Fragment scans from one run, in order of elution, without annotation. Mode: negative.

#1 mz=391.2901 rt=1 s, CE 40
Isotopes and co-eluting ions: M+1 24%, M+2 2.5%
Mz 320.1691 Int 47
Mz 301.7850 Int 67
Mz 280.9604 Int 41
Mz 91.8974 Int 50
Mz 59.0125 Int 1000

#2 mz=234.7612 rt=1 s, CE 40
Mz 234.7616 Int 158
Mz 136.8619 Int 508
Mz 134.8642 Int 1000
Mz 132.8666 Int 161
Mz 123.8468 Int 33
Mz 59.0126 Int 278

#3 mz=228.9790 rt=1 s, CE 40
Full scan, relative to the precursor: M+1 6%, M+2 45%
Mz 228.9790 Int 286
Mz 160.9772 Int 102
Mz 157.0136 Int 20
Mz 130.9304 Int 26
Mz 83.0239 Int 1000
Mz 69.0550 Int 12
Mz 56.9361 Int 14
Mz 54.9382 Int 13

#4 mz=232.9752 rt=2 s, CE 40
Mz 232.9761 Int 64
Mz 220.0493 Int 19
Mz 214.9149 Int 19
Mz 188.9850 Int 103
Mz 134.8643 Int 301
Mz 132.8668 Int 218
Mz 59.0125 Int 1000

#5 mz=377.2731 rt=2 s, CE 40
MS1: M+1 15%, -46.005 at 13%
Mz 301.8011 Int 1000
Mz 193.2369 Int 592
Mz 193.1435 Int 719
Mz 185.8848 Int 635

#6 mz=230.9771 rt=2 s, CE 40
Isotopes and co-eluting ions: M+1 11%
Mz 230.9769 Int 374
Mz 226.0691 Int 65
Mz 162.9754 Int 107
Mz 132.8668 Int 1000
Mz 83.0240 Int 981
Mz 59.0244 Int 74
Mz 59.0128 Int 284

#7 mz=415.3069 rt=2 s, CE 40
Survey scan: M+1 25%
Mz 359.8990 Int 174
Mz 308.0440 Int 198
Mz 306.2833 Int 201
Mz 301.8091 Int 233
Mz 301.7763 Int 217
Mz 150.9201 Int 187
Mz 61.9648 Int 161
Mz 59.0126 Int 1000

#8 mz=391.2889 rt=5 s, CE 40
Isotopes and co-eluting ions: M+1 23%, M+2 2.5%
Mz 301.7984 Int 56
Mz 179.9209 Int 39
Mz 65.1878 Int 48
Mz 63.5866 Int 40
Mz 60.3212 Int 45
Mz 59.0126 Int 1000

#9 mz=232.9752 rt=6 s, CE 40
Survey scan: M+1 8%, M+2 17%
Mz 232.9747 Int 75
Mz 188.9844 Int 143
Mz 134.8651 Int 29
Mz 132.8666 Int 24
Mz 100.9250 Int 36
Mz 64.0461 Int 21
Mz 59.0126 Int 1000
Mz 51.9825 Int 18

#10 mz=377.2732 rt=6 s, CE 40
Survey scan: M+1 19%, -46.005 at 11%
Mz 311.7309 Int 825
Mz 301.8022 Int 915
Mz 208.1694 Int 862
Mz 138.0167 Int 894
Mz 102.0604 Int 1000
Mz 66.0061 Int 690
Mz 56.9431 Int 797
Mz 54.0834 Int 789

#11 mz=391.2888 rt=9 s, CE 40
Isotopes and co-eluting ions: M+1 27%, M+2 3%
Mz 381.4442 Int 45
Mz 321.1266 Int 47
Mz 301.7982 Int 61
Mz 161.1733 Int 41
Mz 84.0798 Int 51
Mz 59.0125 Int 1000
Mz 53.9155 Int 43

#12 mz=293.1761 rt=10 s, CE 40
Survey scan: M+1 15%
Mz 293.1763 Int 667
Mz 249.1871 Int 193
Mz 237.0478 Int 113
Mz 236.1051 Int 767
Mz 221.1551 Int 1000
Mz 220.1469 Int 545
Mz 193.1591 Int 873
Mz 192.1150 Int 326
Mz 136.0887 Int 240
Mz 96.9590 Int 299

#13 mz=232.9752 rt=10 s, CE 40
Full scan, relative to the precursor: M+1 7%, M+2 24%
Mz 232.9760 Int 63
Mz 214.9144 Int 92
Mz 188.9852 Int 97
Mz 103.9110 Int 27
Mz 79.9408 Int 27
Mz 59.0125 Int 1000
Mz 56.9758 Int 31

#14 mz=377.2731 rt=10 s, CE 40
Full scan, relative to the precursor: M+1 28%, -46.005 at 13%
Mz 368.0625 Int 520
Mz 341.1168 Int 550
Mz 307.2657 Int 514
Mz 301.7848 Int 1000
Mz 294.1216 Int 629

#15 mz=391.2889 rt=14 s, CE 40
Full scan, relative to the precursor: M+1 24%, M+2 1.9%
Mz 301.7764 Int 66
Mz 143.1380 Int 42
Mz 95.9662 Int 43
Mz 59.0126 Int 1000
Mz 52.0063 Int 37

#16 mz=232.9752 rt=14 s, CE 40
Mz 232.9759 Int 59
Mz 229.8294 Int 48
Mz 214.9131 Int 127
Mz 194.1124 Int 47
Mz 188.9849 Int 83
Mz 126.9999 Int 57
Mz 88.1097 Int 48
Mz 87.9220 Int 42
Mz 59.0125 Int 1000

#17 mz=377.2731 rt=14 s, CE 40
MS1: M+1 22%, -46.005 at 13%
Mz 310.2295 Int 853
Mz 301.7759 Int 1000
Mz 171.1582 Int 882
Mz 85.9621 Int 828
Mz 56.8966 Int 910

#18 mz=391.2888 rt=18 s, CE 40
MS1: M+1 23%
Mz 301.7942 Int 97
Mz 119.4349 Int 48
Mz 102.2775 Int 41
Mz 59.0125 Int 1000
Mz 57.4908 Int 42
Mz 57.4580 Int 44
Mz 55.4649 Int 49

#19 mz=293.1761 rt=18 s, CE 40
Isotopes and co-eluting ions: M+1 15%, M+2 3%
Mz 293.1768 Int 948
Mz 249.1864 Int 284
Mz 236.1059 Int 656
Mz 221.1546 Int 1000
Mz 220.1469 Int 507
Mz 193.1590 Int 678
Mz 193.1428 Int 132
Mz 192.1156 Int 264
Mz 136.0887 Int 310
Mz 96.9591 Int 237

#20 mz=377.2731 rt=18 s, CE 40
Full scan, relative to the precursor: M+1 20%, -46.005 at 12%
Mz 193.4651 Int 934
Mz 128.4317 Int 1000

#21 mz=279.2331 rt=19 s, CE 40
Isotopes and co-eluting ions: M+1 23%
Mz 279.2331 Int 1000
Mz 164.7568 Int 78
Mz 98.5426 Int 68
Mz 84.5763 Int 73

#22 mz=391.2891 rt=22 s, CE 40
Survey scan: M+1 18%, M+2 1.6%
Mz 302.1064 Int 41
Mz 301.8131 Int 43
Mz 301.7780 Int 79
Mz 93.0635 Int 49
Mz 59.0125 Int 1000

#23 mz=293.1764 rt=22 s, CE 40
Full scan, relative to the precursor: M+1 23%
Mz 293.1778 Int 572
Mz 249.1855 Int 218
Mz 236.1052 Int 679
Mz 221.1543 Int 1000
Mz 220.1465 Int 557
Mz 193.1589 Int 732
Mz 192.1148 Int 285
Mz 150.0916 Int 125
Mz 136.0884 Int 363
Mz 96.9587 Int 103

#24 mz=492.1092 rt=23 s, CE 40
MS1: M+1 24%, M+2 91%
Mz 492.1129 Int 804
Mz 456.1325 Int 722
Mz 301.8061 Int 408
Mz 220.8521 Int 1000
Mz 202.8870 Int 441
Mz 184.8766 Int 680
Mz 158.9956 Int 427
Mz 143.9465 Int 336
Mz 117.0985 Int 371
Mz 64.0025 Int 411

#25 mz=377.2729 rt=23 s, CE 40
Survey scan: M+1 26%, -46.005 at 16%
Mz 306.3605 Int 562
Mz 301.7893 Int 1000
Mz 219.1300 Int 500
Mz 58.9871 Int 390

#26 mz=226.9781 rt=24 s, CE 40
Mz 183.1379 Int 40
Mz 183.1012 Int 53
Mz 183.0039 Int 33
Mz 180.8300 Int 36
Mz 165.0916 Int 21
Mz 160.8412 Int 47
Mz 139.1118 Int 384
Mz 112.9844 Int 911
Mz 68.9945 Int 1000
Mz 66.0085 Int 36

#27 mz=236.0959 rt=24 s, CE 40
Mz 236.0957 Int 918
Mz 188.1104 Int 175
Mz 177.0904 Int 33
Mz 172.1336 Int 134
Mz 126.1276 Int 94
Mz 117.1037 Int 21
Mz 116.0528 Int 241
Mz 79.9562 Int 1000
Mz 63.9611 Int 564

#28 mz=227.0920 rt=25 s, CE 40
Mz 227.0922 Int 227
Mz 209.0812 Int 45
Mz 183.1387 Int 140
Mz 183.1029 Int 89
Mz 183.0047 Int 85
Mz 165.0914 Int 49
Mz 139.1118 Int 857
Mz 112.9844 Int 1000
Mz 68.9945 Int 973
Mz 59.0128 Int 38

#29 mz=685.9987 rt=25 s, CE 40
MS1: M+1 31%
Mz 675.0573 Int 75
Mz 602.9383 Int 66
Mz 365.8542 Int 67
Mz 301.7777 Int 141
Mz 298.9430 Int 1000
Mz 227.0867 Int 69
Mz 98.9547 Int 99
Mz 82.9505 Int 61
Mz 79.9562 Int 158
Mz 51.9629 Int 56

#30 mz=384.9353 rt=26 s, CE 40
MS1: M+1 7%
Mz 301.7917 Int 1000
Mz 247.4017 Int 360
Mz 141.4000 Int 346
Mz 112.9848 Int 729
Mz 112.0476 Int 312
Mz 81.2891 Int 331
Mz 50.6954 Int 356

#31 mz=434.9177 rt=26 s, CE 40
Mz 375.2733 Int 1000
Mz 301.8014 Int 795
Mz 298.9436 Int 450
Mz 95.1062 Int 352
Mz 79.8984 Int 394
Mz 59.0552 Int 323
Mz 59.0126 Int 615

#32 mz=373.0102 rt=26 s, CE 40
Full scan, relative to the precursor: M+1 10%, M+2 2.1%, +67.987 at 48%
Mz 301.8038 Int 15
Mz 223.0204 Int 23
Mz 209.0036 Int 84
Mz 200.9709 Int 11
Mz 141.0157 Int 660
Mz 137.9399 Int 13
Mz 127.0000 Int 1000
Mz 70.1041 Int 11
Mz 59.0125 Int 852
Mz 58.9833 Int 11

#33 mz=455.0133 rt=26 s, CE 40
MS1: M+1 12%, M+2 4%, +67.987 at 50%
Mz 301.8037 Int 61
Mz 291.0077 Int 105
Mz 254.9571 Int 42
Mz 223.0192 Int 108
Mz 209.0032 Int 132
Mz 141.0158 Int 938
Mz 127.0001 Int 959
Mz 59.0125 Int 1000

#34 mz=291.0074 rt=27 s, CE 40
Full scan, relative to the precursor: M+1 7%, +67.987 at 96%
Mz 143.1733 Int 14
Mz 141.0157 Int 506
Mz 127.0000 Int 965
Mz 59.0126 Int 1000

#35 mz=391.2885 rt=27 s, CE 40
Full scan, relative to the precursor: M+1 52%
Mz 318.1293 Int 165
Mz 301.7847 Int 344
Mz 291.0206 Int 140
Mz 225.8565 Int 172
Mz 216.0383 Int 210
Mz 59.9300 Int 132
Mz 59.0124 Int 1000

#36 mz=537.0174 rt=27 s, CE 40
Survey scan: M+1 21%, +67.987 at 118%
Mz 348.1125 Int 347
Mz 209.0045 Int 490
Mz 156.1081 Int 331
Mz 141.0160 Int 1000
Mz 127.0002 Int 884
Mz 91.0322 Int 327
Mz 88.0192 Int 343
Mz 62.9742 Int 323
Mz 59.0127 Int 932
Mz 56.0393 Int 300

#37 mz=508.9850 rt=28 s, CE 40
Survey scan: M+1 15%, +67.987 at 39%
Mz 301.8020 Int 455
Mz 291.3549 Int 217
Mz 276.9951 Int 301
Mz 217.0560 Int 217
Mz 127.0002 Int 1000
Mz 112.9844 Int 516
Mz 65.9192 Int 252
Mz 59.0126 Int 403

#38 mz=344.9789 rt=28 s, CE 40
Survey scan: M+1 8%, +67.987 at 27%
Mz 301.8086 Int 178
Mz 301.7770 Int 209
Mz 296.8864 Int 144
Mz 141.0156 Int 167
Mz 127.0001 Int 819
Mz 112.9846 Int 1000
Mz 87.0079 Int 136
Mz 81.0262 Int 138
Mz 59.0126 Int 513
Mz 54.0654 Int 128

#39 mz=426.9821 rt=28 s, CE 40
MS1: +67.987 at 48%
Mz 308.1873 Int 188
Mz 301.7833 Int 195
Mz 141.0172 Int 161
Mz 129.1257 Int 156
Mz 127.0001 Int 1000
Mz 117.9097 Int 206
Mz 112.9843 Int 840
Mz 68.9946 Int 235
Mz 59.0125 Int 524

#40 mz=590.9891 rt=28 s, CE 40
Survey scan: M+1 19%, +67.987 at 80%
Mz 553.0352 Int 224
Mz 373.1072 Int 186
Mz 301.8049 Int 338
Mz 141.0160 Int 323
Mz 127.0003 Int 1000
Mz 112.9845 Int 406
Mz 92.9609 Int 208
Mz 83.0392 Int 212
Mz 59.0128 Int 649

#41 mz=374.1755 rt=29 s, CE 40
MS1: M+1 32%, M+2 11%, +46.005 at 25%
Mz 374.1732 Int 903
Mz 301.7892 Int 617
Mz 270.9976 Int 422
Mz 218.7534 Int 363
Mz 189.0692 Int 911
Mz 169.0977 Int 1000
Mz 141.0658 Int 393
Mz 127.9074 Int 382
Mz 91.1281 Int 331

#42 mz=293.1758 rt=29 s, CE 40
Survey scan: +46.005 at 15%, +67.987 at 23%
Mz 293.1761 Int 132
Mz 236.1049 Int 664
Mz 221.1541 Int 1000
Mz 220.1461 Int 515
Mz 209.1793 Int 49
Mz 205.1216 Int 65
Mz 193.1593 Int 145
Mz 192.1140 Int 84
Mz 120.0743 Int 51
Mz 93.9224 Int 52

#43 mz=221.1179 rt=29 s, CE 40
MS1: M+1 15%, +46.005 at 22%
Mz 221.1181 Int 1000
Mz 177.1278 Int 163
Mz 149.0961 Int 223
Mz 59.0126 Int 627

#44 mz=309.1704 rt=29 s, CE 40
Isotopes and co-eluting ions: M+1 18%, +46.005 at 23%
Mz 309.1724 Int 1000
Mz 301.8057 Int 341
Mz 223.0977 Int 396
Mz 219.1745 Int 496
Mz 209.1531 Int 743
Mz 179.1067 Int 835
Mz 162.1039 Int 427
Mz 161.0957 Int 602
Mz 151.0749 Int 381
Mz 99.0075 Int 978

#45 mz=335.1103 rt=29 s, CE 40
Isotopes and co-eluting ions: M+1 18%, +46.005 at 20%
Mz 303.0850 Int 671
Mz 301.7931 Int 569
Mz 259.1501 Int 444
Mz 259.0939 Int 446
Mz 211.0917 Int 414
Mz 196.0437 Int 1000
Mz 161.0231 Int 505
Mz 58.0286 Int 586

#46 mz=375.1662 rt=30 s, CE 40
Mz 301.7937 Int 751
Mz 166.0490 Int 410
Mz 87.0076 Int 1000
Mz 59.0126 Int 951

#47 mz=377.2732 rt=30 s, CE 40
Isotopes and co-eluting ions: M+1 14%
Mz 301.7991 Int 1000
Mz 177.2893 Int 558
Mz 65.8081 Int 643
Mz 61.9872 Int 672
Mz 53.1592 Int 559

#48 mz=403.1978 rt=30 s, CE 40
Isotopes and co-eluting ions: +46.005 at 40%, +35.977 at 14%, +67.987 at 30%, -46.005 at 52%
Mz 392.0891 Int 543
Mz 340.1418 Int 585
Mz 301.7801 Int 1000
Mz 242.0753 Int 498
Mz 59.0130 Int 644

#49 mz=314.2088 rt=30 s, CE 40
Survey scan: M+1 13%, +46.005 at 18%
Mz 314.2072 Int 466
Mz 301.8028 Int 452
Mz 238.1922 Int 374
Mz 129.1024 Int 1000
Mz 85.0179 Int 313
Mz 62.9396 Int 296

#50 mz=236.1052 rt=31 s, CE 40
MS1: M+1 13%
Mz 236.1051 Int 1000
Mz 192.1154 Int 281
Mz 177.0910 Int 311
Mz 148.0514 Int 64
Mz 142.0722 Int 51
Mz 68.9742 Int 46

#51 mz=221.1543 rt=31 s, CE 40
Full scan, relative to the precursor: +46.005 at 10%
Mz 221.1539 Int 1000
Mz 205.1203 Int 26
Mz 189.8573 Int 21
Mz 177.1276 Int 38
Mz 163.1077 Int 22
Mz 149.0956 Int 28
Mz 59.0126 Int 115

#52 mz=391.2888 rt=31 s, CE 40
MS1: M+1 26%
Mz 351.0655 Int 47
Mz 338.1328 Int 49
Mz 301.7906 Int 104
Mz 71.0723 Int 46
Mz 59.0125 Int 1000

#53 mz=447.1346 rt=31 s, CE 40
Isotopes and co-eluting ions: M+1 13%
Mz 447.1352 Int 1000
Mz 301.7896 Int 78
Mz 148.9997 Int 172
Mz 78.9581 Int 264
Mz 74.9321 Int 76
Mz 62.0051 Int 76
Mz 59.0124 Int 93

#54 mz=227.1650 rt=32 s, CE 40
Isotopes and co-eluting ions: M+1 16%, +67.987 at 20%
Mz 227.1653 Int 1000
Mz 201.1500 Int 76
Mz 199.1331 Int 72
Mz 183.1394 Int 130
Mz 162.8442 Int 66
Mz 150.0965 Int 60
Mz 143.1415 Int 60
Mz 72.8753 Int 70

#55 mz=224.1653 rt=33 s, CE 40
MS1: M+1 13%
Mz 224.1649 Int 1000
Mz 62.0476 Int 40

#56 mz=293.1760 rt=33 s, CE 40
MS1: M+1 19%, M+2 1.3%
Mz 293.1758 Int 185
Mz 236.1052 Int 754
Mz 221.1542 Int 1000
Mz 220.1464 Int 515
Mz 205.1233 Int 69
Mz 193.1590 Int 122
Mz 192.1151 Int 110
Mz 177.0909 Int 51
Mz 136.0884 Int 69
Mz 71.0125 Int 75

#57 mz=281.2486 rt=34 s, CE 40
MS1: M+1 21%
Mz 281.2484 Int 1000
Mz 281.1907 Int 13
Mz 281.1757 Int 22
Mz 281.1447 Int 17

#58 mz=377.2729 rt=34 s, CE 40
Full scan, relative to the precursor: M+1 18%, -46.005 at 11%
Mz 233.9272 Int 896
Mz 149.3684 Int 1000
Mz 104.1686 Int 992
Mz 50.3345 Int 875

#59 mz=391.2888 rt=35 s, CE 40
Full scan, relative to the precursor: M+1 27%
Mz 301.7782 Int 87
Mz 299.0579 Int 46
Mz 291.7769 Int 39
Mz 217.1310 Int 42
Mz 61.9761 Int 37
Mz 59.0125 Int 1000

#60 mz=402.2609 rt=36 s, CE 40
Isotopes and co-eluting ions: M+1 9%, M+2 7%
Mz 301.7990 Int 68
Mz 254.7882 Int 68
Mz 251.2287 Int 49
Mz 181.8261 Int 49
Mz 112.0730 Int 46
Mz 61.9871 Int 1000

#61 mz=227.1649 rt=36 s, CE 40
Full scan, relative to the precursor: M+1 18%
Mz 227.1653 Int 1000
Mz 199.1340 Int 205
Mz 121.1020 Int 95
Mz 57.0333 Int 176

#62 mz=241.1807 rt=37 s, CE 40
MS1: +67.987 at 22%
Mz 241.1814 Int 1000
Mz 198.0515 Int 94
Mz 197.1547 Int 182
Mz 82.9316 Int 102
Mz 69.0636 Int 91

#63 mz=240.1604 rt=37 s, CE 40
Mz 240.1602 Int 1000
Mz 219.7466 Int 206
Mz 215.9544 Int 243
Mz 196.1703 Int 311
Mz 196.1439 Int 235
Mz 138.0240 Int 207
Mz 65.9900 Int 189

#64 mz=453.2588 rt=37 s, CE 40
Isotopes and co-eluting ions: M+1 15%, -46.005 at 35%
Mz 371.1168 Int 401
Mz 273.4933 Int 395
Mz 117.3726 Int 368
Mz 112.9844 Int 1000
Mz 68.9946 Int 929
Mz 65.6218 Int 349

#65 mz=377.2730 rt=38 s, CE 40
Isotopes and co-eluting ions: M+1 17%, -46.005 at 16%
Mz 339.2688 Int 789
Mz 301.8061 Int 1000
Mz 301.7690 Int 795
Mz 177.9210 Int 780
Mz 66.0678 Int 748

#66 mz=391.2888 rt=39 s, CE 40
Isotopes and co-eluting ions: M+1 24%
Mz 375.2671 Int 47
Mz 301.7864 Int 76
Mz 287.0523 Int 45
Mz 187.8208 Int 43
Mz 79.0852 Int 39
Mz 59.0126 Int 1000

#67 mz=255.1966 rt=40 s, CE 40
Mz 255.1971 Int 1000
Mz 236.9701 Int 38
Mz 176.1870 Int 37
Mz 154.9460 Int 58
Mz 86.0158 Int 40

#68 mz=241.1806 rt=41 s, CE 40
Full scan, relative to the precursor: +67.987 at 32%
Mz 241.1809 Int 1000
Mz 225.0243 Int 119
Mz 193.8210 Int 98
Mz 177.1279 Int 138
Mz 154.9465 Int 163
Mz 59.0127 Int 124

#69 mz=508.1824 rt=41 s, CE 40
Mz 301.8057 Int 302
Mz 301.7690 Int 139
Mz 300.0509 Int 133
Mz 248.9827 Int 115
Mz 125.8499 Int 120
Mz 61.9870 Int 1000
Mz 58.0030 Int 115

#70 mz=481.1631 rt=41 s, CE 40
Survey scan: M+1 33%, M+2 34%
Mz 350.6214 Int 442
Mz 301.8141 Int 531
Mz 301.7793 Int 1000
Mz 99.3604 Int 406
Mz 68.7833 Int 419
Mz 63.6901 Int 368

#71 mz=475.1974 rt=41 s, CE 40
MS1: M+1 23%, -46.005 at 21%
Mz 301.8035 Int 1000
Mz 190.9906 Int 631
Mz 179.2200 Int 646
Mz 165.9828 Int 706
Mz 56.9863 Int 596

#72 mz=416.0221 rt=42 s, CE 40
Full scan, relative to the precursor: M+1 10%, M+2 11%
Mz 301.7947 Int 296
Mz 225.6364 Int 135
Mz 160.0260 Int 113
Mz 100.5049 Int 135
Mz 59.0125 Int 1000

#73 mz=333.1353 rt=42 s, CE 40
Mz 4028.0332 Int 57
Mz 3585.9917 Int 69
Mz 2863.7200 Int 64
Mz 333.2804 Int 146
Mz 333.2072 Int 1000

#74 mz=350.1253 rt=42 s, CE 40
Mz 302.7951 Int 113
Mz 301.8016 Int 235
Mz 265.1479 Int 1000
Mz 96.9589 Int 685
Mz 69.0989 Int 109
Mz 64.9542 Int 111

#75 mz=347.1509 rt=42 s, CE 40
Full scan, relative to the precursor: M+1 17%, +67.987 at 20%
Mz 333.7270 Int 125
Mz 301.7944 Int 171
Mz 291.7289 Int 119
Mz 265.1482 Int 1000
Mz 96.9590 Int 500

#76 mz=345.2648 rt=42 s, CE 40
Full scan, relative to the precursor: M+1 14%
Mz 345.2643 Int 1000
Mz 301.7921 Int 104
Mz 299.1637 Int 91
Mz 271.2272 Int 84
Mz 201.7880 Int 61
Mz 196.1089 Int 57
Mz 89.0236 Int 70
Mz 59.0126 Int 83

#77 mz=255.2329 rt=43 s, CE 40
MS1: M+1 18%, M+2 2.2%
Mz 255.2332 Int 1000
Mz 154.9460 Int 22

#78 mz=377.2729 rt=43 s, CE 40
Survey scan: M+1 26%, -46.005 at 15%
Mz 301.8052 Int 1000
Mz 301.7750 Int 758
Mz 248.1166 Int 649
Mz 203.2359 Int 685
Mz 155.0789 Int 596
Mz 93.9920 Int 658

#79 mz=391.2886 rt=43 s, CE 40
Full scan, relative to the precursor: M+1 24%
Mz 391.2853 Int 107
Mz 301.7952 Int 90
Mz 250.8664 Int 41
Mz 170.9412 Int 43
Mz 88.0291 Int 42
Mz 59.0125 Int 1000

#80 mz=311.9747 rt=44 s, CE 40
Mz 311.9739 Int 1000
Mz 301.7921 Int 209
Mz 64.9689 Int 134

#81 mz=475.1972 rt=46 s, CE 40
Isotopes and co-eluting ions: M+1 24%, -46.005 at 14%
Mz 448.1373 Int 812
Mz 275.2291 Int 881
Mz 154.8759 Int 1000
Mz 59.5907 Int 706
Mz 57.6314 Int 703

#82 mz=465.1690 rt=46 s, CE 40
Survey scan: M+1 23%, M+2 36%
Mz 301.7816 Int 1000
Mz 267.5591 Int 478
Mz 126.2298 Int 532

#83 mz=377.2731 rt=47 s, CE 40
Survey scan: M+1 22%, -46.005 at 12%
Mz 301.7834 Int 1000
Mz 236.5085 Int 857
Mz 228.9090 Int 658
Mz 223.4969 Int 537
Mz 198.7679 Int 616
Mz 192.5712 Int 665
Mz 173.6107 Int 650
Mz 63.2537 Int 654
Mz 59.1732 Int 604
Mz 54.7413 Int 569

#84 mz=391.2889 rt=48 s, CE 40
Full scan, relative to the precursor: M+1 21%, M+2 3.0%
Mz 338.3332 Int 41
Mz 301.7890 Int 70
Mz 81.0126 Int 45
Mz 59.0125 Int 1000
Mz 58.9067 Int 43

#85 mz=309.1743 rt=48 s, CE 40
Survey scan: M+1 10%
Mz 309.1745 Int 1000
Mz 301.7875 Int 64
Mz 281.8068 Int 37
Mz 213.1021 Int 40
Mz 202.8984 Int 35
Mz 122.9751 Int 40
Mz 96.9589 Int 601
Mz 95.9514 Int 46
Mz 79.9565 Int 90

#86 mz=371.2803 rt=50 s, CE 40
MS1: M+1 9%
Mz 371.2789 Int 1000
Mz 301.7978 Int 173
Mz 199.9625 Int 94
Mz 179.6610 Int 87
Mz 157.6347 Int 89
Mz 119.2870 Int 81
Mz 94.3402 Int 82
Mz 72.3261 Int 86
Mz 55.5832 Int 78
Mz 53.8854 Int 84

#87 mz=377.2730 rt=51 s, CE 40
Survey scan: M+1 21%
Mz 306.9936 Int 400
Mz 301.7902 Int 1000
Mz 286.1678 Int 400
Mz 98.0796 Int 413
Mz 96.9598 Int 386

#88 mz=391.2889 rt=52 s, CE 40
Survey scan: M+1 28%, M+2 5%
Mz 301.7773 Int 63
Mz 281.5399 Int 39
Mz 168.6487 Int 35
Mz 148.1316 Int 36
Mz 140.6347 Int 39
Mz 130.7647 Int 31
Mz 105.6076 Int 32
Mz 59.0125 Int 1000

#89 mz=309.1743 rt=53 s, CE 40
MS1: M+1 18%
Mz 309.1749 Int 1000
Mz 301.8051 Int 125
Mz 96.9591 Int 764

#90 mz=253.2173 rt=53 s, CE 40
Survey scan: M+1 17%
Mz 253.2172 Int 1000
Mz 90.0078 Int 20

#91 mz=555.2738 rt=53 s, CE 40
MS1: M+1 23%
Mz 555.2761 Int 649
Mz 327.2329 Int 1000
Mz 301.7929 Int 702
Mz 228.0638 Int 554
Mz 75.9109 Int 562
Mz 59.0345 Int 596
Mz 55.9566 Int 489

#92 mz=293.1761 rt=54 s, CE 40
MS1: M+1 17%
Mz 293.1766 Int 597
Mz 249.1867 Int 298
Mz 236.1042 Int 716
Mz 221.1543 Int 1000
Mz 220.1466 Int 479
Mz 193.1600 Int 768
Mz 192.1146 Int 420
Mz 136.0885 Int 450
Mz 96.9594 Int 205

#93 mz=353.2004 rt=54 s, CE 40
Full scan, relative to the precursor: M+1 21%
Mz 353.2010 Int 1000
Mz 347.8475 Int 63
Mz 338.8482 Int 62
Mz 328.7076 Int 81
Mz 111.9525 Int 60
Mz 96.9589 Int 656
Mz 79.9561 Int 99

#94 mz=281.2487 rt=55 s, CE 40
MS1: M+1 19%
Mz 281.2485 Int 1000
Mz 281.2210 Int 21

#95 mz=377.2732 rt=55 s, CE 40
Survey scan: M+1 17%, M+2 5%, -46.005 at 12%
Mz 301.8071 Int 1000
Mz 301.7723 Int 786
Mz 144.2366 Int 818
Mz 91.9383 Int 538
Mz 84.7295 Int 598
Mz 74.2906 Int 621
Mz 52.1547 Int 583

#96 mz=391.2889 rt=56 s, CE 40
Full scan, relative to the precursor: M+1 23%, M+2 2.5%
Mz 272.7269 Int 41
Mz 243.1251 Int 40
Mz 61.9269 Int 43
Mz 59.0125 Int 1000

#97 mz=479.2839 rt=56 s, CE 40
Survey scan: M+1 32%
Mz 479.2840 Int 762
Mz 301.8058 Int 82
Mz 111.9454 Int 73
Mz 96.9589 Int 1000
Mz 95.0298 Int 64

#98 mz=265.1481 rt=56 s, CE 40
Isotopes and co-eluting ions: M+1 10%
Mz 265.1478 Int 964
Mz 224.1650 Int 76
Mz 171.1060 Int 66
Mz 115.9884 Int 64
Mz 96.9588 Int 1000
Mz 88.9168 Int 66

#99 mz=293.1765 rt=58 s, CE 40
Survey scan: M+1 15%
Mz 293.1790 Int 1000
Mz 249.1856 Int 79
Mz 236.1055 Int 244
Mz 221.1538 Int 350
Mz 220.1461 Int 176
Mz 193.1590 Int 219
Mz 192.1156 Int 88
Mz 177.0918 Int 42
Mz 136.0890 Int 101
Mz 96.9589 Int 768

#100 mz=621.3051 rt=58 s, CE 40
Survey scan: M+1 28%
Mz 621.3092 Int 1000
Mz 305.2506 Int 606
Mz 301.7953 Int 465
Mz 152.9946 Int 431
Mz 78.9581 Int 429
Mz 74.8850 Int 300
Mz 65.9923 Int 279

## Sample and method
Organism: Homo sapiens
Instrument: Thermo Q Exactive HF hybrid Orbitrap
Run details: treatment: mock infection (DMEM only); strain: A549; time: 4 days; material: A549 cells
Dataset: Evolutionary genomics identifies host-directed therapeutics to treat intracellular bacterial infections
